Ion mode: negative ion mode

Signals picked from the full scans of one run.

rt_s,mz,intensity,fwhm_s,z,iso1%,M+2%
507,178.974,9.1e0,2,-,-,-
507,200.866,5.1e0,3,-,-,-
507,159.869,1.4e1,11,-,-,-
507,112.986,6.1e0,5,-,-,-
508,126.883,7.1e0,4,-,-,-
509,197.812,2.7e1,3,-,-,-
509,134.989,1.0e1,5,-,-,-
509,195.806,2.1e1,4,-,-,-
509,197.858,7.1e0,5,-,-,-
511,115.920,3.4e1,31,-,-,-
511,146.940,1.1e1,6,-,-,-
512,127.869,3.1e1,9,-,-,-
512,135.903,7.1e0,6,-,-,-
512,164.836,1.2e1,9,-,-,-
512,136.904,1.0e1,6,-,-,-
512,145.929,8.9e0,9,-,-,-
512,101.942,8.1e0,4,-,-,-
512,124.890,5.1e0,3,-,-,-
512,263.760,4.1e0,5,-,-,-
513,160.840,2.7e1,8,-,-,-
513,103.920,1.6e1,9,-,-,-
513,114.934,1.2e1,11,-,-,-
513,171.885,7.1e0,4,-,-,-
513,137.008,4.5e1,51,-,-,-
513,134.873,9.1e0,4,-,-,-
514,174.832,1.8e1,11,-,-,-
514,197.807,3.0e1,7,-,-,-
514,168.836,2.4e1,8,-,-,-
515,112.985,7.1e0,4,-,-,-
515,146.941,1.1e1,3,-,-,-
515,123.875,4.6e0,4,-,-,-
516,117.929,1.8e1,7,-,-,-
516,170.836,3.5e1,22,-,-,-
516,126.878,5.1e0,6,-,-,-
517,217.868,9.1e0,3,-,-,-
518,117.925,2.0e1,6,-,-,-
518,178.980,9.1e0,3,-,-,-
519,102.950,3.1e1,9,-,-,-
519,174.870,1.3e1,7,-,-,-
519,152.907,5.1e0,4,-,-,-
